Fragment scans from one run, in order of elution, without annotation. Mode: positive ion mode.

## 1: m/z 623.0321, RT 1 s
VERY STRONG, >50%: m/z 623.0319 / 540.0041
STRONG, 20-50%: m/z 558.0157 / 477.9859
MEDIUM, 5-20%: m/z 541.0058 / 475.9892 / 455.9834 / 415.9666 / 413.9708 / 393.9641 / 351.9521 / 331.9442
WEAK, <5%: m/z 478.9841 / 457.9779 / 373.9588 / 353.9471 / 289.9317 / 269.9234

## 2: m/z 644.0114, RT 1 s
VERY STRONG, >50%: m/z 644.0107
MEDIUM, 5-20%: m/z 622.0279 / 603.0134 / 602.0250 / 327.2206
WEAK, <5%: m/z 623.0328 / 562.0008 / 373.0876 / 325.2014

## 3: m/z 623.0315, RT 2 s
VERY STRONG, >50%: m/z 623.0317 / 540.0042
STRONG, 20-50%: m/z 558.0151 / 477.9853
MEDIUM, 5-20%: m/z 541.0068 / 475.9897 / 457.9779 / 455.9827 / 415.9674 / 413.9713 / 393.9644 / 351.9515 / 331.9443 / 289.9312
WEAK, <5%: m/z 373.9578 / 353.9465 / 333.9409 / 291.9263 / 269.9240

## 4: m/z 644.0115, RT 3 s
VERY STRONG, >50%: m/z 644.0114
STRONG, 20-50%: m/z 602.0222
MEDIUM, 5-20%: m/z 623.0110 / 622.0281 / 540.0075 / 517.9925 / 503.7744 / 455.9751 / 341.2029 / 325.2055

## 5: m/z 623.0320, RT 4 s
VERY STRONG, >50%: m/z 623.0321 / 540.0036
STRONG, 20-50%: m/z 558.0151 / 477.9859
MEDIUM, 5-20%: m/z 541.0065 / 475.9900 / 455.9825 / 415.9667 / 413.9711 / 393.9641 / 351.9521 / 331.9439 / 289.9315
WEAK, <5%: m/z 478.9835 / 457.9781 / 373.9556 / 353.9482 / 125.9674

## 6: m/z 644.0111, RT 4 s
VERY STRONG, >50%: m/z 644.0111
STRONG, 20-50%: m/z 602.0271
MEDIUM, 5-20%: m/z 622.0283 / 603.0242 / 518.0050 / 327.2207
WEAK, <5%: m/z 623.0259 / 540.0001 / 534.9549 / 522.9941 / 455.9850 / 341.2128 / 339.1804

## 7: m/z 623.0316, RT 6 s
VERY STRONG, >50%: m/z 623.0309 / 540.0039
STRONG, 20-50%: m/z 558.0146 / 477.9850
MEDIUM, 5-20%: m/z 541.0073 / 475.9891 / 457.9795 / 455.9822 / 415.9665 / 413.9709 / 393.9646 / 351.9511 / 331.9436 / 289.9315
WEAK, <5%: m/z 478.9838 / 353.9469

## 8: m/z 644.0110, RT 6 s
VERY STRONG, >50%: m/z 644.0113
STRONG, 20-50%: m/z 602.0199
MEDIUM, 5-20%: m/z 622.0284 / 603.0173 / 582.0200 / 327.2215 / 325.2047
WEAK, <5%: m/z 640.9984 / 554.7834 / 540.0049 / 539.4742 / 355.1779 / 330.2020

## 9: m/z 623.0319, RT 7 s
VERY STRONG, >50%: m/z 623.0319 / 540.0042
STRONG, 20-50%: m/z 558.0157 / 477.9868
MEDIUM, 5-20%: m/z 541.0066 / 475.9900 / 457.9799 / 455.9833 / 415.9660 / 413.9716 / 393.9639 / 353.9474 / 351.9510 / 331.9443 / 289.9326
WEAK, <5%: m/z 478.9818 / 269.9250 / 125.9675

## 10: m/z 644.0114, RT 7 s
VERY STRONG, >50%: m/z 644.0113 / 602.0211
MEDIUM, 5-20%: m/z 582.0167 / 325.2007
WEAK, <5%: m/z 622.0425 / 603.0312 / 590.4733 / 540.0005 / 538.0047 / 426.8956 / 329.2429 / 327.2182 / 73.0173

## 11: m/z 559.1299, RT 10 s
VERY STRONG, >50%: m/z 559.1309
WEAK, <5%: m/z 188.9023

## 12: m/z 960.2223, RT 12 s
VERY STRONG, >50%: m/z 644.0132 / 339.1852
STRONG, 20-50%: m/z 341.1980
MEDIUM, 5-20%: m/z 645.0139 / 357.1918 / 342.2019 / 340.1861
WEAK, <5%: m/z 622.0223 / 563.9346 / 430.0781 / 359.1918 / 359.0281 / 345.2321 / 343.2200 / 343.1809 / 339.2935 / 281.0374 / 167.0395

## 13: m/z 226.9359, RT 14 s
VERY STRONG, >50%: m/z 90.9484
STRONG, 20-50%: m/z 112.0245
MEDIUM, 5-20%: m/z 158.9424 / 94.9965
WEAK, <5%: m/z 166.0651

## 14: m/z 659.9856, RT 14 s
VERY STRONG, >50%: m/z 216.9059
STRONG, 20-50%: m/z 226.9369 / 218.9041 / 208.8734 / 206.8762 / 158.9429
MEDIUM, 5-20%: m/z 410.8535 / 402.8156 / 400.8130 / 352.8831 / 334.8307 / 332.8310 / 288.9080 / 278.8760 / 277.0772 / 272.9297 / 268.8363 / 266.8374 / 264.8398 / 256.8074 / 232.8822 / 210.8740 / 200.9356 / 196.8469 / 190.9013 / 184.0742 / 90.9479 / 80.9189

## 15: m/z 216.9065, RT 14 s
VERY STRONG, >50%: m/z 80.9178
MEDIUM, 5-20%: m/z 215.1295 / 200.0957 / 198.1028 / 186.0671 / 166.0782 / 160.1103 / 160.0767 / 156.1147 / 156.0857 / 144.0797 / 142.0678 / 140.0588 / 92.8735 / 90.9486 / 82.9147

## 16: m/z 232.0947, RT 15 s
VERY STRONG, >50%: m/z 232.0946
MEDIUM, 5-20%: m/z 196.1155
WEAK, <5%: m/z 197.1188 / 186.0856 / 182.0986 / 181.0907 / 178.1031 / 176.0279 / 168.0827 / 150.1059 / 147.0594 / 144.0352 / 136.0882 / 119.0600 / 110.0713 / 93.0418 / 91.0266

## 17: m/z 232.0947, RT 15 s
VERY STRONG, >50%: m/z 232.0947
MEDIUM, 5-20%: m/z 196.1152
WEAK, <5%: m/z 197.1165 / 186.0863 / 182.0977 / 181.0902 / 178.1045 / 176.0280 / 168.0823 / 150.1064 / 136.0892 / 119.0600 / 110.0703 / 93.0415 / 91.0259 / 79.0245

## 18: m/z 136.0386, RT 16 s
VERY STRONG, >50%: m/z 119.0103
STRONG, 20-50%: m/z 136.0391
MEDIUM, 5-20%: m/z 120.0119 / 110.0087 / 109.0258 / 94.0123 / 91.9957
WEAK, <5%: m/z 118.9645 / 92.8733 / 82.9932 / 66.9987 / 64.9816

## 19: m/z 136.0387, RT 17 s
VERY STRONG, >50%: m/z 119.0098
STRONG, 20-50%: m/z 136.0384 / 91.9959
MEDIUM, 5-20%: m/z 120.0139 / 110.0078 / 109.0252 / 94.0125
WEAK, <5%: m/z 95.0108 / 82.0116 / 72.9061 / 66.9987 / 64.9819

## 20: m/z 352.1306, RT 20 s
VERY STRONG, >50%: m/z 186.0727 / 121.0400
STRONG, 20-50%: m/z 352.1317 / 204.0858 / 161.0632 / 136.0363
MEDIUM, 5-20%: m/z 350.1775 / 300.9133 / 222.0937 / 206.0956 / 205.0887 / 204.0476 / 202.0662 / 188.0887 / 187.0746 / 187.0527 / 176.0898 / 171.0490 / 165.0692 / 164.8999 / 162.0699 / 160.0544 / 159.0596 / 152.0356 / 147.0549 / 146.0340 / 133.0399 / 122.0437

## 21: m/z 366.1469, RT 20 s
VERY STRONG, >50%: m/z 366.1465 / 202.1047 / 121.0401
STRONG, 20-50%: m/z 236.1133 / 219.1083 / 218.1016 / 176.0866
MEDIUM, 5-20%: m/z 237.1177 / 220.1156 / 203.1092 / 200.0899 / 188.0876 / 187.0799 / 175.0794 / 174.0719 / 147.0590 / 122.0427
WEAK, <5%: m/z 278.1271 / 234.0938 / 203.0770 / 190.1040 / 185.0663 / 164.0870 / 161.0603 / 159.0581 / 145.0663 / 145.0424 / 135.0557

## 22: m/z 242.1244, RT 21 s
VERY STRONG, >50%: m/z 99.0164
STRONG, 20-50%: m/z 145.0631 / 144.0793 / 112.0494
MEDIUM, 5-20%: m/z 242.1217 / 146.0672 / 115.0523 / 100.0220 / 85.0351 / 84.0516 / 71.0189
WEAK, <5%: m/z 184.9422 / 182.0989 / 180.0455 / 168.0416 / 152.0472 / 150.0332 / 144.0093 / 140.0465 / 127.0305 / 120.0318 / 114.9816 / 112.0254 / 105.0420 / 98.0323 / 95.0221 / 81.0067 / 67.0219

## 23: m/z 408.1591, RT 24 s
VERY STRONG, >50%: m/z 121.0401
MEDIUM, 5-20%: m/z 408.1611 / 218.1008 / 200.0889 / 176.0873 / 122.0435
WEAK, <5%: m/z 349.1371 / 348.1339 / 260.1135 / 242.0985 / 240.1038 / 229.0241 / 221.0629 / 219.1048 / 216.0844 / 202.1074 / 201.0928 / 198.0603 / 188.0895 / 178.0665 / 174.0723 / 161.0663 / 147.0565 / 145.0666 / 109.0378

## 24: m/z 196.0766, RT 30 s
VERY STRONG, >50%: m/z 133.0773 / 105.0435
STRONG, 20-50%: m/z 161.0733 / 107.0589 / 91.0257
MEDIUM, 5-20%: m/z 179.0859 / 146.0475 / 136.0248 / 135.0939 / 135.0582 / 134.0809 / 131.0609 / 123.0932 / 120.0711 / 119.0608 / 119.0260 / 116.0345 / 115.0294 / 109.0743 / 107.0223 / 95.0215 / 93.0408 / 92.0316 / 83.9130 / 82.9049 / 79.0231
WEAK, <5%: m/z 151.0844 / 123.0216

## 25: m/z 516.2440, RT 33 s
VERY STRONG, >50%: m/z 516.2440
STRONG, 20-50%: m/z 351.1598 / 335.1274
MEDIUM, 5-20%: m/z 352.1631 / 186.0703
WEAK, <5%: m/z 498.2347 / 414.1816 / 413.1778 / 337.1421 / 336.1304 / 333.1518 / 292.1212 / 258.1154 / 257.1072 / 230.0686 / 202.0661 / 196.0764 / 187.0744 / 170.0385 / 150.0706

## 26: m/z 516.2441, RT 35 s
VERY STRONG, >50%: m/z 516.2443
STRONG, 20-50%: m/z 351.1593 / 335.1274
MEDIUM, 5-20%: m/z 352.1632 / 336.1299 / 186.0699
WEAK, <5%: m/z 498.2263 / 414.1853 / 413.1779 / 353.1714 / 309.1464 / 292.1212 / 257.1169 / 248.0882 / 230.0654 / 202.0659 / 189.0562 / 188.0503 / 187.0719 / 105.0452

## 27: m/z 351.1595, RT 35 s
VERY STRONG, >50%: m/z 351.1586
MEDIUM, 5-20%: m/z 186.0709
WEAK, <5%: m/z 349.1672 / 333.1516 / 313.9289 / 311.9395 / 297.9761 / 291.1413 / 276.9723 / 248.8990 / 248.0882 / 247.9194 / 243.9233 / 238.0640 / 220.0452 / 217.0307 / 188.0767 / 187.0713 / 186.9446 / 183.0407 / 176.0897 / 173.1085 / 170.0341 / 159.0556 / 157.0620 / 148.0515 / 136.0396 / 105.0432

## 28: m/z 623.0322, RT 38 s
VERY STRONG, >50%: m/z 623.0311 / 540.0042
STRONG, 20-50%: m/z 558.0147 / 477.9855
MEDIUM, 5-20%: m/z 541.0072 / 475.9895 / 457.9783 / 455.9827 / 415.9663 / 413.9710 / 393.9636 / 351.9515 / 331.9444 / 289.9317
WEAK, <5%: m/z 559.0178 / 478.9839 / 373.9574 / 353.9492 / 269.9234

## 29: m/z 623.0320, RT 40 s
VERY STRONG, >50%: m/z 623.0319 / 540.0045
STRONG, 20-50%: m/z 558.0153 / 477.9856
MEDIUM, 5-20%: m/z 541.0068 / 475.9903 / 457.9791 / 455.9825 / 415.9670 / 413.9712 / 393.9639 / 351.9525 / 331.9445 / 289.9320
WEAK, <5%: m/z 287.9361

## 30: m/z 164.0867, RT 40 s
VERY STRONG, >50%: m/z 105.0431
STRONG, 20-50%: m/z 103.0275
MEDIUM, 5-20%: m/z 106.0467 / 79.0243
WEAK, <5%: m/z 105.0190 / 104.0307 / 95.0219 / 84.9307 / 80.0287 / 77.0086

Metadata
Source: Cyanobacteria
Instrument: maXis
Method: C18 reversed phase, ESI, maXis Q-TOF
Dataset: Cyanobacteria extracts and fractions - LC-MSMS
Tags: Cyanobacteria
